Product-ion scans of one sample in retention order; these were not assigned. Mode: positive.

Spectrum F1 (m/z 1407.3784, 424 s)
73.0470 / 26
155.0701 / 23
207.0298 / 25
221.0856 / 75
281.0528 / 13
295.1051 / 9
355.0697 / 81
429.0891 / 100
430.0841 / 12
503.1097 / 35
504.1057 / 8
521.1275 / 21
549.0256 / 5
623.0215 / 9
699.9028 / 7
1014.7508 / 14

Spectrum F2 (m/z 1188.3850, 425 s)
73.0475 / 11
147.0635 / 17
148.0628 / 9
221.0856 / 39
281.0511 / 56
341.0180 / 12
355.0697 / 100
356.0681 / 15
371.1026 / 91
372.1039 / 14
373.1006 / 4
415.0362 / 7
429.0889 / 68
445.1192 / 39
445.1490 / 5
477.9923 / 6
489.2148 / 4
503.1063 / 27
519.1339 / 9
549.0263 / 5
577.1258 / 7
608.9853 / 9
727.0198 / 7
873.1818 / 5
1045.8010 / 6
1135.8573 / 6
1188.3936 / 12

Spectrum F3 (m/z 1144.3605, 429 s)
73.0457 / 8
147.0629 / 5
281.0497 / 33
297.0814 / 12
341.0171 / 10
342.0158 / 4
355.0690 / 71
356.0695 / 13
371.0996 / 100
372.0979 / 5
415.0357 / 6
429.0881 / 40
430.0885 / 9
445.1207 / 66
446.1231 / 5
519.1370 / 10

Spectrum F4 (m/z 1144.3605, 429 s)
247.1452 / 4
281.0523 / 12
355.0699 / 32
356.0698 / 4
371.1001 / 83
372.0979 / 4
429.0883 / 29
445.1212 / 63
446.1168 / 7
503.1074 / 17
519.1394 / 12
520.1351 / 6
900.3319 / 4
1144.3458 / 100

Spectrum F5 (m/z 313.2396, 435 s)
313.2357 / 100
313.2732 / 29
313.3234 / 6
313.3586 / 5

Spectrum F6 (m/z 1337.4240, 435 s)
73.0461 / 29
207.0341 / 14
221.0823 / 33
222.0826 / 12
281.0492 / 34
282.0527 / 10
283.0438 / 13
295.1060 / 10
332.9592 / 10
355.0707 / 100
356.0689 / 14
369.1204 / 13
370.1224 / 29
371.0995 / 95
372.1047 / 11
429.0835 / 41
430.0923 / 31
445.1178 / 61
446.1199 / 22
503.1089 / 37
504.1067 / 52
518.1583 / 17
519.1367 / 22
564.0671 / 14
578.1317 / 10
652.1507 / 9
711.1025 / 11
1170.3174 / 13

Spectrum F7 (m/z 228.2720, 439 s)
60.0807 / 19
228.2693 / 100

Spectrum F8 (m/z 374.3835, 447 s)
91.0524 / 100
269.9962 / 70
357.0450 / 99
357.0844 / 25

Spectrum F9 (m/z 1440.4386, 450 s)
221.0822 / 18
281.0506 / 12
295.1049 / 22
341.0175 / 10
355.0695 / 76
356.0705 / 11
371.1006 / 95
429.0871 / 60
430.0772 / 8
445.1201 / 100
503.1022 / 20
683.0547 / 5
967.1174 / 4
982.0730 / 5
1037.2830 / 5

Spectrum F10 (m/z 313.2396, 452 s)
105.0280 / 100
296.3287 / 23

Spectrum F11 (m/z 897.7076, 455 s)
173.1357 / 14
261.2201 / 4
602.5088 / 4
897.6945 / 100

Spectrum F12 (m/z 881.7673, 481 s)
625.5223 / 6
881.7591 / 100

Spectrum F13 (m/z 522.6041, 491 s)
105.0688 / 47
147.1039 / 24
221.0837 / 100
285.1469 / 72

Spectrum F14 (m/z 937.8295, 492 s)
122.6122 / 14
643.1367 / 10
937.8195 / 100

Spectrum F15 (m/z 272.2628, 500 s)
71.0894 / 8
104.0700 / 100
140.8353 / 5
226.0845 / 27

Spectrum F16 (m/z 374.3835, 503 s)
73.0444 / 23
91.0551 / 14
227.1282 / 23
282.3135 / 6
300.2865 / 5
374.3792 / 100

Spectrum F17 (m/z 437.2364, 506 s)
89.0619 / 25
155.0667 / 5
177.1133 / 11
191.1085 / 17
209.1176 / 9
239.1502 / 11
420.3745 / 7
437.2308 / 100

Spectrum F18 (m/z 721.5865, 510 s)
347.2903 / 7
397.2765 / 69
398.2750 / 7
471.2310 / 11
664.4584 / 6
721.5764 / 100

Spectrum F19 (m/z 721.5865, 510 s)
299.3487 / 61
397.2838 / 100

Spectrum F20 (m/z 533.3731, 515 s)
143.0158 / 13
235.1236 / 5
392.3600 / 4
533.3709 / 100

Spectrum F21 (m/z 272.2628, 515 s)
160.0772 / 20
212.2006 / 21
231.1024 / 25
245.1177 / 15
272.2590 / 100

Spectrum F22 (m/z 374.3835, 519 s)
91.0533 / 100
113.1326 / 35
121.0624 / 57
135.0797 / 26
300.2873 / 97

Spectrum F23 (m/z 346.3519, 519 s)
91.0545 / 100

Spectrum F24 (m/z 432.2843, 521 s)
73.0660 / 60
74.0675 / 9
85.1004 / 10
157.0998 / 6
161.0944 / 12
175.1104 / 100
176.1113 / 8
344.0226 / 14
415.2566 / 7

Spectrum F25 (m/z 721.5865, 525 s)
109.0985 / 6
117.0904 / 8
397.2378 / 11
397.2749 / 100
471.2390 / 7
680.3322 / 8

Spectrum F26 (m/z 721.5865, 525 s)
299.3477 / 4
314.2763 / 5
397.2748 / 17
429.2412 / 4
536.3015 / 2
721.5774 / 100

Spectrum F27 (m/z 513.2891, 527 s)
89.0595 / 24
101.0586 / 21
134.0882 / 28
283.1794 / 14
284.3293 / 27
377.2406 / 5
513.2833 / 100

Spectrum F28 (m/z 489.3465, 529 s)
177.0882 / 16
195.0977 / 14
207.1005 / 4
295.2067 / 7
453.2270 / 8
475.3744 / 4
489.3418 / 100

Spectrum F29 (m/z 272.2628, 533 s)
104.0695 / 100
181.1175 / 57

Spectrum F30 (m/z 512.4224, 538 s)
89.0600 / 53
133.0836 / 100
151.1505 / 9
171.0837 / 46
362.3381 / 32
397.2682 / 31

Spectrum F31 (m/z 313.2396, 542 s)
62.0602 / 9
121.0656 / 15
159.0770 / 3
268.2732 / 2
313.2355 / 100

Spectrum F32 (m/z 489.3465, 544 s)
85.0989 / 39
100.1124 / 56
123.0423 / 100
195.1024 / 72
299.2651 / 19
453.2238 / 53

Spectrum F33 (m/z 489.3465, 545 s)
149.0243 / 41
167.1061 / 48
195.1240 / 44
346.2060 / 100

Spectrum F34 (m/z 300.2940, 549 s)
62.0603 / 10
156.9649 / 5
173.1363 / 17
300.2909 / 100

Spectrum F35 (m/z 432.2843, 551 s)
73.0651 / 61
91.0523 / 5
133.0840 / 21
136.0823 / 4
147.1202 / 11
173.0924 / 4
175.1116 / 100
267.0646 / 7

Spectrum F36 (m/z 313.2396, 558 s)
211.1519 / 53
296.3307 / 100

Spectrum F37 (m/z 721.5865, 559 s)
122.9965 / 10
397.2730 / 10
471.2362 / 9
705.4790 / 3
721.5805 / 100

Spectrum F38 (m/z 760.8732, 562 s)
133.0892 / 3
177.1118 / 4
184.0719 / 6
485.3204 / 10
627.3231 / 10
680.2698 / 3
760.8646 / 100

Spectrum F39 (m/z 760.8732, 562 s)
60.0574 / 17
98.0573 / 5
535.3068 / 4
760.8632 / 100

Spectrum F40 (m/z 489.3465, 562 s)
265.1668 / 4
327.2407 / 9
472.3214 / 7
489.3416 / 100

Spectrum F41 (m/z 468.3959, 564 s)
85.1001 / 35
89.0610 / 100
175.0954 / 4
177.1077 / 14
180.1152 / 9
283.1718 / 39
327.1977 / 26
451.3592 / 36
452.3658 / 18

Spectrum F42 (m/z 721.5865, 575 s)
60.0584 / 10
334.0837 / 5
347.2883 / 15
359.1683 / 3
369.3005 / 6
397.2744 / 45
398.2722 / 7
486.3140 / 3
588.4198 / 3
721.5790 / 100

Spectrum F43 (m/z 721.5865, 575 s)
397.3084 / 3
471.2318 / 4
704.4737 / 5
721.5777 / 100

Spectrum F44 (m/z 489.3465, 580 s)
123.0423 / 11
229.1387 / 5
453.2218 / 6
489.3400 / 100

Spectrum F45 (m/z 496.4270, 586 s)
87.0404 / 31
89.0596 / 100
97.0668 / 11
133.0870 / 44
195.1201 / 14
197.1935 / 14
271.3199 / 12
283.1750 / 57
284.0621 / 7
342.1754 / 14
478.4224 / 12

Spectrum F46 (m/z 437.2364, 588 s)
137.0966 / 89
227.0857 / 41
239.1482 / 100
286.3044 / 50
396.1828 / 50

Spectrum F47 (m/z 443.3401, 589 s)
83.0840 / 11
97.1006 / 7
121.0287 / 4
162.1232 / 13
164.1436 / 5
245.1201 / 6
443.3337 / 100

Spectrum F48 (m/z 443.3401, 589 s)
135.0909 / 35
283.1739 / 4
426.3418 / 15
443.3339 / 100

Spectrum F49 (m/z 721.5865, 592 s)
259.1497 / 3
260.1590 / 12
267.2664 / 25
397.2745 / 65
398.2758 / 18
721.5792 / 100

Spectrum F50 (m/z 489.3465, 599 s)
165.0542 / 99
433.3278 / 62
453.2222 / 100
454.3554 / 40

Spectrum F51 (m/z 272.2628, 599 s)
104.0714 / 100
219.0812 / 19

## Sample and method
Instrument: 6560 Q-TOF LC/MS
Preparation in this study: Lipid extraction of zebrafish liver; LC-MS/MS on an Agilent 6560 ion mobility Q-TOF, MS2 acquisition of pooled QC samples.
Study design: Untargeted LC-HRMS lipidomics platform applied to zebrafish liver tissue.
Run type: pooled QC
Study: Lipidomics of zebrafish liver tissues
MassIVE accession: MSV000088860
